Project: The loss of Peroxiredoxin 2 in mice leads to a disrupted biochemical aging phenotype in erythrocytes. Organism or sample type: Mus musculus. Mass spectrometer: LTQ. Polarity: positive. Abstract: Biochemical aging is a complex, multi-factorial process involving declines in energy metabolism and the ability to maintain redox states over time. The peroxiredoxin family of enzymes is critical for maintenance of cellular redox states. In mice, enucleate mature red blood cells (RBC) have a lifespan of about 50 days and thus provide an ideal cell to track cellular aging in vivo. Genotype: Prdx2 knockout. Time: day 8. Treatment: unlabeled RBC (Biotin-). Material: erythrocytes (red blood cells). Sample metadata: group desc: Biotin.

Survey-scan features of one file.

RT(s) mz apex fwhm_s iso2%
178 425.9 9.2e3 6 -
178 355.9 8.9e3 3 -
178 523.6 8.4e3 2 -
178 585.9 8.1e3 3 -
178 215.1 2.4e4 12 -
178 354.2 1.7e4 5 -
179 214.1 5.3e4 4 -
179 216.1 2.6e4 3 -
179 232.0 2.4e4 5 -
179 256.1 2.3e4 18 -
179 160.1 2.1e4 35 -
179 259.2 1.2e4 7 -
180 142.2 4.2e4 2 -
180 143.1 2.3e4 24 -
180 294.1 1.2e4 3 -
180 122.2 1.0e4 12 -
180 336.8 8.3e3 7 -
180 252.1 8.1e3 8 -
180 441.1 7.8e3 3 -
180 206.1 3.2e4 35 -
180 148.2 2.6e4 35 -
180 280.1 2.4e4 7 -
180 120.1 1.2e4 13 -
180 451.3 8.2e3 2 -
180 312.0 8.0e3 5 -
180 343.1 7.8e3 8 -
181 121.1 3.6e4 12 -
181 233.2 2.2e4 10 -
181 515.2 7.9e3 2 -
181 460.1 1.5e4 2 -
181 113.2 1.0e4 19 -
181 355.1 7.5e3 4 -
181 531.2 8.0e3 3 -
182 138.2 1.5e4 33 -
182 243.0 9.1e3 3 -
182 360.2 8.4e3 4 -
183 441.1 7.3e3 2 -
184 348.1 7.7e3 3 -
185 190.1 2.5e4 12 -
185 394.4 2.3e4 9 -
185 269.1 9.8e3 12 -
186 416.2 1.7e4 2 -
186 411.4 1.5e4 4 -
187 321.1 9.6e3 4 -
187 476.2 6.7e4 2 5
188 383.2 8.5e3 7 -
188 282.0 7.3e3 7 -
188 104.2 2.4e4 36 -
188 298.2 1.1e4 3 -
188 338.1 9.9e3 2 -
188 227.0 2.4e4 3 -
188 504.3 1.1e4 2 -
188 346.2 7.8e3 6 -
189 193.1 1.5e4 13 -
189 419.0 1.4e4 26 -
189 410.1 1.2e4 2 -
189 303.2 7.6e3 12 -
189 291.3 7.3e3 4 -
189 228.1 1.2e4 15 -
190 163.1 2.9e4 48 -
190 397.1 1.2e4 3 -
190 255.1 2.8e4 3 -
190 632.9 8.7e3 3 -
190 368.1 7.7e3 3 -
191 448.8 4.8e4 2 -
191 262.1 3.8e4 3 -
191 448.1 3.7e4 2 -
191 304.2 2.8e4 3 -
191 248.1 2.6e4 3 -
191 470.8 1.9e4 2 -
191 348.1 1.8e4 2 -
191 319.1 9.0e3 2 -
191 346.0 8.1e3 3 -
191 454.2 5.7e4 3 -
191 275.2 1.7e4 2 -
191 345.1 1.4e4 2 -
191 446.9 1.3e4 3 -
191 290.0 1.1e4 3 -
192 119.1 1.6e4 34 -
193 172.2 5.5e4 7 -
193 187.0 2.9e4 48 -
193 189.0 2.3e4 21 -
193 410.0 1.0e4 3 -
193 320.1 9.2e3 3 -
194 520.2 6.4e4 3 -
194 411.2 1.5e4 8 -
194 460.2 1.1e4 2 -
194 226.1 2.3e4 4 -
194 243.0 1.6e4 4 -
194 247.1 9.6e3 21 -
195 534.2 6.3e4 2 9
195 441.3 2.5e4 2 -
195 462.0 1.2e4 3 -
195 464.2 1.2e4 2 20
195 329.9 3.0e4 26 -
195 548.2 8.3e3 3 -
195 361.1 3.9e4 2 -
195 349.1 1.1e4 2 -
196 295.2 1.7e4 4 -
196 296.0 1.4e4 7 -
196 517.1 1.1e4 2 -
196 378.1 1.0e4 2 -
196 383.2 9.8e3 4 -
197 126.2 1.2e4 20 -
197 387.9 8.1e3 9 -
197 376.2 8.0e3 3 -
197 336.2 7.8e3 4 -
199 233.4 4.1e4 4 -
199 485.1 8.6e3 2 -
199 560.2 9.1e3 2 -
199 321.9 7.3e3 3 -
199 121.1 2.8e4 13 -
199 101.2 1.5e4 14 -
200 564.3 6.2e4 2 6
200 504.2 1.3e4 2 -
200 286.1 1.1e4 22 -
200 608.0 7.5e3 3 -
201 578.3 3.5e4 2 12
201 221.1 1.4e4 19 -
201 264.1 8.6e3 21 -
202 230.1 1.4e4 18 -
202 411.8 1.1e4 9 -
202 274.1 1.0e4 19 -
202 293.2 7.7e3 28 -
203 249.1 8.2e3 17 -
203 326.5 8.7e3 4 -
203 106.2 8.0e3 8 -
204 195.1 6.4e4 22 -
204 210.0 4.4e4 34 -
204 211.0 3.0e4 3 -
204 125.2 1.4e4 21 -
204 341.1 1.2e4 3 -
204 142.2 1.0e4 17 -
204 267.1 9.3e3 21 -
205 284.1 1.1e4 15 -
205 410.6 1.0e4 5 -
205 250.1 9.7e3 21 -
205 192.1 5.2e4 3 -
205 608.2 4.9e4 2 -
205 313.0 2.0e4 17 -
205 257.1 1.1e4 18 -
206 146.1 4.6e4 2 -
206 175.0 3.9e4 34 -
206 622.3 2.8e4 2 9
206 320.1 1.3e4 4 -
206 378.0 8.8e3 3 -
207 548.3 8.7e3 2 -
207 251.1 1.8e4 22 -
207 408.3 9.7e3 6 -
207 149.0 4.6e4 47 -
207 174.1 4.2e4 48 -
207 209.0 2.8e4 34 -
207 269.2 8.8e3 22 -
208 177.0 3.4e4 34 -
208 159.1 3.1e4 8 -
208 157.1 3.1e4 22 -
208 272.1 1.4e4 5 -
208 176.1 4.1e4 10 -
208 129.1 4.0e4 35 -
208 128.2 2.2e4 4 -
208 158.1 2.2e4 21 -
208 394.4 1.9e4 7 -
208 411.4 1.7e4 7 -
208 271.1 1.3e4 20 -
208 101.2 1.0e4 4 -
208 305.1 8.0e3 6 -
210 161.0 3.3e4 35 -
210 470.0 1.2e4 3 26
210 464.0 3.7e4 2 -
210 335.3 3.3e4 4 -
210 652.3 2.7e4 2 13
210 141.2 1.8e4 8 -
210 453.4 8.8e3 2 -
210 441.2 8.6e3 3 -
210 322.3 7.5e3 17 -
211 335.1 2.6e4 4 -
211 370.2 1.4e4 2 -
211 308.1 8.5e3 21 -
211 319.0 8.4e3 11 -
211 345.6 7.6e3 4 -
211 342.2 2.7e4 2 -
211 666.2 1.7e4 1 -
211 390.3 1.2e4 3 -
211 253.1 9.2e3 20 -
211 389.2 1.1e4 3 -
211 392.1 8.2e3 10 -
212 294.0 1.8e4 2 -
212 297.2 1.5e4 3 -
212 300.1 1.4e4 22 -
212 411.2 1.3e4 4 -
212 296.5 2.5e4 2 -
212 311.1 1.7e4 2 -
212 282.1 1.2e4 6 -
212 293.1 1.2e4 2 -
213 427.1 5.5e4 2 -
213 596.0 5.4e4 4 -
213 447.9 4.5e4 2 -
213 418.3 3.5e4 2 -
213 241.1 3.3e4 4 -
213 428.2 3.2e4 2 -
213 611.9 2.9e4 3 -
213 228.2 2.0e4 2 -
213 409.4 1.6e4 1 -
213 564.3 1.5e4 3 -
213 425.2 6.9e4 3 -
213 426.1 5.3e4 2 -
213 448.7 5.1e4 3 -
213 314.8 4.6e4 2 -
213 604.0 3.0e4 2 -
213 359.9 2.9e4 2 -
213 449.7 2.6e4 2 -
213 413.2 2.0e4 2 -
213 429.2 1.7e4 3 -
213 598.9 1.6e4 2 -
213 431.8 1.5e4 3 -
213 592.7 1.3e4 4 -
213 600.6 1.2e4 3 -
213 381.4 1.2e4 3 -
213 408.4 9.6e3 3 -
214 447.0 6.8e4 3 -
214 444.8 6.5e4 3 -
214 464.0 6.5e4 4 22
214 179.2 6.1e4 3 -
214 315.1 5.3e4 2 -
214 424.2 4.8e4 2 -
214 593.9 4.7e4 3 -
214 219.1 4.3e4 3 -
214 416.2 3.2e4 2 -
214 602.9 2.9e4 2 -
214 358.3 2.8e4 4 -
214 612.7 2.6e4 3 -
214 359.3 2.3e4 2 -
214 607.0 2.3e4 3 -
214 419.2 2.1e4 6 -
214 399.2 2.1e4 4 -
214 233.1 1.9e4 4 -
214 289.1 1.9e4 7 -
214 374.2 1.5e4 3 -
214 588.2 1.4e4 2 -
214 406.6 1.3e4 4 -
214 450.9 1.3e4 4 -
214 420.2 1.3e4 2 -
214 517.0 1.2e4 4 -
214 443.5 1.2e4 3 -
214 616.0 1.1e4 2 -
214 334.1 9.9e3 9 -
214 442.4 9.5e3 2 -
214 391.8 8.8e3 3 -
214 415.2 5.0e4 2 -
214 417.2 4.1e4 4 -
214 596.9 3.8e4 3 -
214 610.7 3.5e4 4 -
214 578.1 2.6e4 2 -
214 137.2 2.4e4 12 -
214 450.6 2.2e4 4 -
214 601.9 2.0e4 2 -
214 604.9 2.0e4 2 -
214 430.4 2.0e4 3 -
214 605.9 2.0e4 4 -
214 613.1 1.7e4 4 -
214 421.2 1.5e4 3 -
214 456.3 1.4e4 3 -
214 338.2 1.1e4 6 -
214 624.2 1.0e4 3 -
214 590.3 9.3e3 4 -
214 382.1 5.3e4 2 -
214 444.0 1.8e4 4 -
214 281.1 1.8e4 4 -
214 310.1 1.2e4 9 -
214 422.1 1.1e4 4 -
214 371.1 1.1e4 3 -
214 410.4 9.7e3 2 -
215 195.2 5.6e4 2 -
215 357.2 4.2e4 2 -
215 297.9 2.9e4 5 -
215 309.0 2.0e4 5 -
215 311.1 1.7e4 7 -
215 609.7 1.7e4 4 -
215 307.1 1.3e4 23 -
215 134.2 5.0e4 4 -
215 364.2 3.3e4 2 -
215 314.0 2.4e4 5 -
215 312.0 1.9e4 8 -
215 265.1 1.4e4 6 -
215 710.3 1.3e4 2 -
215 342.3 9.9e3 2 -
215 441.1 9.1e3 3 -
215 411.6 8.4e3 3 -
216 337.4 8.3e3 4 -
216 257.0 1.6e4 5 -
216 344.0 9.8e3 4 -
217 478.1 8.4e3 3 -
217 343.0 9.4e3 3 -
217 122.2 8.7e3 20 -
218 233.4 3.5e4 4 -
218 372.0 1.0e4 3 -
218 191.1 2.3e4 38 -
218 162.1 1.9e4 36 -
218 383.3 1.0e4 3 -
219 221.0 1.7e4 3 -
219 146.1 1.5e4 39 -
219 380.1 1.1e4 2 -
219 370.6 9.9e3 2 -
219 189.2 2.9e4 6 -
219 154.2 1.2e4 26 -
219 378.0 1.2e4 2 -
219 326.3 9.8e3 9 -
219 463.9 5.7e4 2 -
219 386.3 3.4e4 2 -
219 381.4 9.3e3 2 -
220 145.1 1.8e4 36 -
220 388.1 8.0e3 14 -
220 320.1 7.5e3 3 -
220 164.1 5.2e4 74 -
220 478.1 9.3e3 3 -
221 148.3 2.9e4 76 -
221 608.1 1.1e4 3 -
221 275.1 7.8e3 7 -
221 273.1 1.6e4 8 -
222 320.1 9.8e3 2 -
222 448.1 9.2e3 2 -
222 142.2 8.7e3 34 -
222 401.3 6.7e4 2 -
222 319.0 2.1e4 2 -
222 120.1 8.7e3 12 -
222 347.3 8.2e3 4 -
223 176.1 3.8e4 21 -
223 159.1 2.5e4 37 -
223 407.6 1.1e4 8 -
223 306.1 1.1e4 5 -
223 383.4 9.5e3 6 -
223 393.2 8.0e3 12 -
223 408.3 4.5e4 2 -
223 399.6 1.1e4 2 -
223 427.2 8.2e3 2 -
224 233.3 3.3e4 6 -
224 123.2 2.9e4 38 -
224 394.4 2.1e4 15 -
225 143.2 2.6e4 10 -
225 128.2 1.4e4 21 -
225 390.3 8.9e3 7 -
225 160.2 3.0e4 16 -
225 250.1 1.1e4 12 -
225 345.1 7.8e3 4 -
226 384.3 9.6e3 2 -
226 386.1 8.7e3 2 -
226 340.2 7.8e3 3 -
226 423.3 3.5e4 2 -
226 321.2 3.4e4 2 -
226 315.2 2.7e4 3 -
226 424.0 2.0e4 2 -
226 415.0 9.4e3 3 -
226 430.2 3.4e4 2 -
226 412.9 1.0e4 8 -
226 410.3 8.5e3 8 -
227 329.9 3.4e4 22 -
228 101.2 5.4e4 2 -
228 163.1 4.0e4 16 -
228 133.1 2.4e4 77 -
228 121.1 1.8e4 31 -
228 125.2 1.3e4 38 -
228 379.1 1.3e4 2 -
229 319.0 2.3e4 2 -
229 378.1 2.2e4 2 -
229 337.0 1.3e4 3 -
229 377.1 1.2e4 3 -
229 383.3 1.2e4 7 -
229 375.3 7.4e3 4 -
229 354.2 3.5e4 19 -
229 254.0 1.8e4 4 -
229 229.1 1.6e4 37 -
229 445.9 1.5e4 2 -
229 306.2 9.0e3 8 -
229 436.7 8.4e3 5 -
230 445.3 3.6e4 3 -
230 447.7 8.2e3 2 -
230 434.2 7.9e3 3 -
230 452.3 3.1e4 2 20
230 408.9 7.7e3 4 -
231 409.9 7.7e3 5 -
232 243.1 1.7e4 4 -
232 468.0 1.1e4 2 -
233 467.3 4.0e4 2 -
233 357.2 9.0e3 4 -
233 483.8 7.9e3 4 -
233 228.1 2.8e4 9 -
233 474.4 2.2e4 3 -
233 339.0 7.6e3 6 -
233 411.3 1.6e4 18 -
234 411.8 1.6e4 7 -
234 376.0 9.8e3 3 -
234 370.3 9.2e3 2 -
234 305.4 7.9e3 4 -
234 352.1 7.7e3 3 -
234 170.1 2.5e4 74 -
235 138.2 1.5e4 38 -
235 305.0 1.0e4 7 -
235 443.4 7.3e3 2 -
235 242.1 2.8e4 3 -
235 276.1 1.0e4 9 -
